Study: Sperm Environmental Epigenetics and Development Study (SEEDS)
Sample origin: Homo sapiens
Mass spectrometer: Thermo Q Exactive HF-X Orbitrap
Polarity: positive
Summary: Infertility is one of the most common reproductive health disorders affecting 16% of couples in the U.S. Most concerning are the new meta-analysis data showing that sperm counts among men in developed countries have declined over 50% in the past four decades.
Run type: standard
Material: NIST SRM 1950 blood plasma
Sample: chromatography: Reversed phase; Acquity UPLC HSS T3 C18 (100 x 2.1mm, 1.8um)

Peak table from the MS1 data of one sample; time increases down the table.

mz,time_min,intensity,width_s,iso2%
85.0648,16.17,6.0e5,29,-
148.0969,16.17,4.3e5,15,-
433.2093,16.19,1.0e7,11,-
81.0699,16.19,7.2e6,4,-
123.1169,16.19,6.5e6,5,-
137.1326,16.19,3.5e6,5,-
493.3138,16.19,3.4e6,7,-
363.2889,16.19,3.4e6,4,-
83.0856,16.19,1.6e6,5,-
281.2477,16.19,1.6e6,5,-
387.2040,16.19,1.4e6,4,-
491.3718,16.19,1.3e6,17,-
417.2977,16.19,1.1e6,11,-
364.9627,16.19,6.6e5,57,-
169.0472,16.19,5.3e5,12,-
339.2893,16.21,9.4e6,4,-
289.2524,16.21,7.4e6,7,-
451.3031,16.23,5.4e6,4,-
522.5974,16.25,2.4e6,6,-
305.1571,16.25,1.4e6,11,-
97.0285,16.30,3.4e6,12,-
180.0283,16.30,4.9e5,17,-
249.1850,16.30,4.4e5,10,-
247.2420,16.32,1.1e7,8,-
535.3972,16.32,9.5e6,8,-
374.3264,16.32,6.3e6,4,-
94.8187,16.32,5.3e6,4,-
413.2195,16.32,4.1e6,4,-
411.2193,16.32,3.7e6,8,-
463.3393,16.32,3.5e6,7,-
94.8197,16.32,3.4e6,4,-
91.0543,16.32,3.0e6,5,-
135.1169,16.32,2.4e6,8,-
121.1013,16.32,2.3e6,5,-
414.2167,16.32,2.3e6,4,-
235.1693,16.32,2.2e6,5,-
94.0414,16.32,1.7e6,8,-
283.2630,16.32,1.7e6,4,-
93.0700,16.32,1.4e6,4,-
107.0856,16.32,1.4e6,5,-
149.1326,16.32,1.4e6,5,-
109.0649,16.32,8.1e5,28,-
125.0962,16.32,6.7e5,23,-
94.0652,16.32,4.8e5,123,-
325.2113,16.35,8.2e6,4,-
411.3103,16.35,8.2e6,8,-
366.1851,16.35,7.0e6,4,-
443.3367,16.35,5.6e6,5,-
464.3583,16.35,4.4e6,7,-
489.3551,16.35,3.2e6,8,-
156.0996,16.35,2.8e6,5,-
267.2681,16.35,2.7e6,12,-
299.2943,16.35,2.0e6,7,-
559.3972,16.35,2.0e6,10,-
513.3554,16.35,1.5e6,5,-
443.3131,16.35,1.4e6,11,-
127.0391,16.35,1.1e6,8,-
419.3134,16.35,8.1e5,5,-
357.0102,16.35,6.8e5,64,-
316.2845,16.35,4.3e5,13,-
170.0965,16.35,3.4e5,15,-
347.2666,16.37,1.2e7,4,-
467.3732,16.37,5.2e5,7,-
127.0754,16.37,3.9e5,24,-
183.0270,16.37,3.1e5,14,-
550.6290,16.41,8.3e6,4,-
125.0575,16.41,6.3e5,92,-
251.0423,16.41,3.9e5,6,-
121.9873,16.44,1.1e7,25,-
122.9851,16.44,2.2e6,17,-
467.3134,16.44,1.1e6,13,-
323.2557,16.44,7.2e5,13,-
488.3429,16.44,6.7e5,10,-
477.3553,16.44,6.6e5,11,-
166.9882,16.44,6.4e5,26,-
180.9803,16.44,6.1e5,7,-
166.9816,16.44,5.6e5,7,-
177.0071,16.44,4.7e5,7,-
220.0141,16.44,3.8e5,7,-
106.9638,16.44,3.2e5,6,-
463.3395,16.46,1.4e6,7,-
150.0084,16.46,5.5e5,9,-
190.9777,16.46,4.5e5,14,-
150.9691,16.46,4.4e5,14,-
273.1670,16.46,4.3e5,17,-
148.0970,16.46,3.9e5,7,-
160.9532,16.46,3.8e5,6,-
508.3766,16.49,7.2e6,6,-
495.3295,16.49,8.8e5,11,-
563.4287,16.51,7.2e6,14,-
263.2369,16.51,5.9e6,4,-
538.3873,16.51,2.2e6,7,-
154.1228,16.51,3.7e5,9,-
223.1693,16.53,9.2e6,6,-
141.0503,16.53,4.5e6,118,-
80.9479,16.53,3.9e6,7,-
154.9557,16.53,3.7e6,20,-
447.3460,16.53,3.5e6,14,-
445.3291,16.53,1.6e6,13,-
205.1587,16.53,1.3e6,7,-
385.2349,16.53,1.0e6,8,-
186.9820,16.53,5.8e5,55,-
433.3292,16.53,5.6e5,8,-
83.0216,16.53,5.1e5,19,-
156.9976,16.53,4.3e5,13,-
161.0242,16.53,4.3e5,14,-
561.4128,16.56,1.1e7,6,-
521.4203,16.56,4.9e6,6,-
156.0996,16.56,3.9e6,6,-
393.2973,16.56,2.0e6,6,-
533.3796,16.56,1.8e6,9,-
82.9449,16.56,1.1e6,35,-
421.3297,16.56,7.1e5,21,-
151.1119,16.56,5.9e5,12,-
167.1065,16.56,5.7e5,9,-
191.9772,16.56,5.1e5,13,-
503.3709,16.56,4.7e5,10,-
213.0733,16.56,4.5e5,17,-
245.0784,16.56,4.3e5,23,-
179.1043,16.56,3.9e5,26,-
162.0599,16.56,3.4e5,17,-
267.2681,16.58,5.3e6,6,-
541.3868,16.58,3.3e6,6,-
295.1151,16.58,5.8e5,16,-
179.0680,16.58,4.1e5,26,-
97.0040,16.58,3.9e5,24,-
313.1433,16.58,3.6e5,13,-
379.2818,16.60,5.2e6,6,-
457.3289,16.60,8.6e5,20,-
217.1799,16.60,4.2e5,26,-
302.1442,16.60,4.1e5,10,-
162.9070,16.60,3.9e5,16,-
155.1067,16.60,3.5e5,13,-
161.0565,16.63,1.2e7,114,-
337.2711,16.63,1.9e6,5,-
166.9888,16.63,8.5e5,16,-
166.9807,16.63,6.3e5,34,-
240.1650,16.63,5.7e5,19,-
110.0965,16.63,3.6e5,7,-
536.4078,16.65,4.1e6,5,-
156.0996,16.65,3.7e6,8,-
515.3708,16.65,1.6e6,11,-
350.9874,16.65,8.2e5,47,-
102.0550,16.65,4.6e5,46,-
86.0600,16.65,3.5e5,16,-
249.2575,16.68,1.0e7,7,-
109.1012,16.68,9.6e6,4,-
469.3888,16.68,5.8e6,11,-
365.3236,16.68,5.1e6,8,-
449.3621,16.68,5.1e6,5,-
81.0699,16.68,5.0e6,5,-
85.3246,16.68,4.8e6,8,-
123.1169,16.68,4.7e6,5,-
313.2735,16.68,4.1e6,5,-
153.1275,16.68,3.5e6,7,-
575.4672,16.68,3.4e6,4,-
137.1325,16.68,3.2e6,5,-
171.1380,16.68,2.9e6,4,-
281.2473,16.68,2.5e6,7,-
577.4828,16.68,2.3e6,4,-
409.2925,16.68,2.3e6,4,-
435.3444,16.68,2.3e6,4,-
433.3672,16.68,2.2e6,10,-
251.2004,16.68,2.2e6,5,-
135.1169,16.68,2.0e6,7,-
593.4777,16.68,1.8e6,4,-
207.1744,16.68,1.7e6,5,-
415.3569,16.68,1.7e6,8,-
403.3568,16.68,1.6e6,11,-
431.3515,16.68,1.6e6,8,-
94.0414,16.68,1.4e6,8,-
459.3444,16.68,1.2e6,10,-
391.3570,16.68,9.9e5,11,-
613.4440,16.68,9.4e5,11,-
589.4443,16.68,8.0e5,14,-
174.1278,16.68,5.0e5,11,-
565.4295,16.69,1.1e7,4,-
387.2749,16.69,1.1e7,8,-
461.2405,16.69,1.0e7,10,-
351.2504,16.69,5.9e6,4,-
459.2402,16.69,5.7e6,8,-
95.5734,16.69,5.3e6,7,-
462.2373,16.69,4.7e6,8,-
615.4597,16.69,4.3e6,7,-
435.3058,16.69,3.5e6,8,-
279.2317,16.69,3.4e6,7,-
105.1104,16.69,9.8e5,120,-
237.1460,16.72,7.0e5,126,-
471.3446,16.74,3.8e6,17,-
591.4603,16.74,1.0e6,22,-
517.3868,16.77,2.3e6,12,-
76.0474,16.79,5.4e5,178,-
473.3603,16.82,2.8e6,15,-
497.3449,16.82,1.9e6,8,-
449.3603,16.85,5.1e6,6,-
122.9851,16.85,4.4e6,12,-
149.0232,16.85,4.0e6,5,-
251.2005,16.85,2.7e6,6,-
497.3602,16.85,2.0e6,12,-
337.2711,16.85,1.7e6,8,-
405.3728,16.85,1.1e6,18,-
166.9807,16.85,9.0e5,12,-
233.0785,16.85,5.3e5,18,-
190.9795,16.85,4.9e5,15,-
180.0283,16.85,3.9e5,11,-
88.9684,16.85,3.6e5,11,-
195.0646,16.87,3.9e6,6,-
301.1409,16.87,3.0e6,94,-
577.4831,16.87,1.8e6,12,-
543.4025,16.87,1.6e6,15,-
119.0857,16.87,1.0e6,14,-
161.1326,16.87,9.9e5,8,-
133.1013,16.87,9.1e5,11,-
297.2425,16.87,8.9e5,12,-
105.0700,16.87,8.4e5,11,-
559.4726,16.87,7.9e5,12,-
167.1066,16.87,5.8e5,18,-
758.8665,16.87,4.7e5,14,-
152.0058,16.87,4.6e5,14,-
347.1599,16.87,4.4e5,6,-
617.4756,16.90,8.9e6,14,-
395.3131,16.90,3.4e6,9,-
595.4936,16.90,9.7e5,11,-
652.4113,16.90,9.3e5,8,-
651.4130,16.90,7.8e5,8,-
423.3081,16.92,8.8e6,8,-
249.1851,16.92,9.2e5,40,-
122.9851,16.95,6.2e6,15,-
166.9805,16.95,1.2e6,16,-
499.3758,16.95,1.1e6,12,-
211.0940,16.95,1.0e6,134,-
245.2264,16.95,9.3e5,6,-
249.1096,16.95,8.4e5,114,-
167.9780,16.95,8.1e5,33,-
167.9795,16.95,7.4e5,12,-
393.2093,16.95,4.7e5,54,-
164.9806,16.95,4.6e5,12,-
117.9822,16.95,4.4e5,15,-
519.4026,16.97,4.0e6,8,-
199.1693,16.97,1.8e6,8,-
181.1588,16.97,1.2e6,9,-
227.1252,16.97,7.1e5,118,-
475.3762,17.00,1.2e6,9,-
223.1304,17.00,4.8e5,63,-
313.2735,17.02,5.7e6,6,-
281.2474,17.02,4.6e6,6,-
156.0996,17.02,2.9e6,6,-
597.4494,17.02,2.6e6,10,-
299.2579,17.02,2.5e6,4,-
545.4182,17.02,2.4e6,9,-
189.9802,17.02,2.3e6,93,-
427.2821,17.02,2.1e6,6,-
525.3918,17.02,1.7e6,10,-
348.9898,17.02,1.7e6,50,-
193.0836,17.02,1.6e6,94,-
311.2191,17.02,1.1e6,97,-
167.0679,17.02,1.1e6,82,-
131.0002,17.02,1.0e6,18,-
654.4272,17.02,9.8e5,6,-
313.1620,17.02,9.3e5,82,-
575.4667,17.02,7.9e5,10,-
180.1359,17.02,7.8e5,87,-
219.1743,17.02,7.2e5,121,-
601.4808,17.02,5.8e5,18,-
167.1046,17.02,5.3e5,72,-
227.0889,17.02,4.2e5,18,-
237.1096,17.04,6.9e5,116,-
179.0679,17.04,6.6e5,85,-
571.4336,17.04,5.0e5,9,-
554.4628,17.04,4.9e5,38,-
229.1046,17.04,4.4e5,51,-
607.2532,17.07,1.2e7,4,-
283.1075,17.07,8.1e6,4,-
152.0707,17.07,4.1e6,6,-
667.2743,17.07,3.9e6,4,-
329.1494,17.07,3.6e6,4,-
413.1682,17.07,3.1e6,4,-
210.1125,17.07,2.4e6,6,-
707.3291,17.07,2.2e6,6,-
317.3241,17.07,1.7e6,80,-
391.1858,17.07,1.6e6,6,-
351.1314,17.07,1.3e6,7,-
201.0734,17.07,1.2e6,96,-
111.0805,17.07,1.0e6,12,-
142.1227,17.07,1.0e6,9,-
369.1420,17.07,9.6e5,18,-
206.0788,17.07,8.9e5,7,-
125.0962,17.07,7.9e5,49,-
425.2145,17.07,7.2e5,79,-
112.1121,17.07,6.1e5,87,-
289.2928,17.09,3.4e6,96,-
261.1307,17.09,2.7e6,80,-
370.3678,17.09,8.9e5,62,-
199.1805,17.09,7.4e5,100,-
261.1097,17.09,4.7e5,53,-
302.1442,17.09,4.4e5,35,-
335.1251,17.11,3.2e6,76,-
275.1615,17.11,1.3e6,112,-
211.1304,17.11,6.8e5,91,-
168.9770,17.11,5.9e5,41,-
316.2845,17.11,5.5e5,77,-
99.0417,17.11,5.0e5,18,-
179.1043,17.11,4.9e5,34,-
225.1097,17.14,8.8e5,99,-
133.0026,17.14,6.6e5,80,-
118.1206,17.14,5.8e5,13,-
685.4360,17.14,5.0e5,35,-
137.0574,17.14,4.2e5,13,-
129.0523,17.17,3.8e6,59,-
342.3365,17.17,1.7e6,57,-
281.0482,17.17,1.4e6,82,-
197.0785,17.17,1.4e6,92,-
145.1336,17.17,1.2e6,57,-
109.0761,17.17,8.4e5,97,-
527.4074,17.17,8.1e5,14,-
366.3366,17.17,7.8e5,59,-
157.0252,17.17,7.8e5,143,-
239.1252,17.17,6.9e5,128,-
111.0917,17.17,6.5e5,103,-
220.0140,17.17,6.3e5,87,-
213.0733,17.17,5.8e5,83,-
155.0316,17.17,5.7e5,99,-
141.0910,17.17,4.2e5,66,-
173.0785,17.19,8.7e6,68,-
215.1254,17.19,2.2e6,80,-
141.0522,17.19,1.9e6,68,-
195.0993,17.19,1.2e6,96,-
368.3521,17.19,5.2e5,30,-
316.3209,17.22,6.4e6,94,-
239.1617,17.22,4.9e6,69,-
255.1565,17.22,5.9e5,90,-
255.1201,17.22,5.0e5,32,-
161.9807,17.22,4.7e5,11,-
164.9813,17.22,4.4e5,14,-
84.0808,17.22,4.3e5,42,-
164.1282,17.22,4.0e5,13,-
251.1252,17.22,3.5e5,20,-
163.0390,17.25,4.4e6,13,-
859.6067,17.25,2.8e6,8,-
213.1097,17.25,1.8e6,96,-
599.4653,17.25,1.3e6,31,-
110.3224,17.25,1.2e6,9,-
521.2410,17.25,1.1e6,9,-
522.2381,17.25,1.1e6,9,-
464.3735,17.25,8.2e5,8,-
573.4493,17.25,8.0e5,11,-
229.1410,17.25,7.6e5,65,-
110.3236,17.25,7.5e5,6,-
519.2405,17.25,7.3e5,8,-
176.1282,17.25,7.0e5,87,-
553.2672,17.25,6.7e5,9,-
164.9805,17.25,6.0e5,58,-
492.4048,17.25,5.9e5,8,-
233.0784,17.25,5.6e5,22,-
303.1929,17.25,4.6e5,17,-
300.2168,17.25,4.3e5,16,-
149.0234,17.27,6.1e6,13,-
181.0495,17.27,3.9e6,14,-
158.0870,17.27,1.4e6,77,-
167.9785,17.27,1.1e6,39,-
167.9794,17.27,9.4e5,17,-
138.1279,17.27,7.8e5,93,-
457.2711,17.27,7.4e5,9,-
170.0965,17.27,6.4e5,89,-
160.1333,17.27,5.7e5,65,-
107.9616,17.27,5.2e5,63,-
103.0947,17.27,4.7e5,64,-
141.0026,17.27,4.0e5,14,-
167.9878,17.30,6.5e6,13,-
166.9807,17.30,1.6e6,23,-
176.9227,17.30,1.6e6,66,-
113.1074,17.30,1.0e6,50,-
138.0531,17.30,4.2e5,13,-
226.9514,17.33,8.0e5,62,-
455.3131,17.35,7.0e6,10,-
433.3313,17.35,6.9e5,8,-
568.4279,17.38,2.3e6,6,-
234.9722,17.38,1.9e6,68,-
205.0600,17.38,1.2e6,80,-
120.9820,17.38,9.1e5,30,-
421.3289,17.38,8.9e5,13,-
101.0032,17.38,6.8e5,65,-
131.9955,17.38,4.9e5,22,-
164.9887,17.38,4.4e5,31,-
126.9815,17.38,4.3e5,11,-
88.9684,17.38,4.2e5,19,-
86.0601,17.38,3.9e5,19,-
225.0347,17.38,3.7e5,13,-
217.0683,17.38,3.6e5,9,-
569.4543,17.40,2.6e6,6,-
185.0785,17.40,1.6e6,80,-
197.1149,17.40,1.2e6,59,-
236.0715,17.40,1.0e6,86,-
150.9699,17.40,8.8e5,31,-
253.1408,17.40,8.4e5,86,-
94.0652,17.40,7.4e5,88,-
240.1650,17.40,7.3e5,65,-
115.0755,17.40,6.0e5,115,-
214.0129,17.40,5.0e5,24,-
102.9325,17.40,4.5e5,19,-
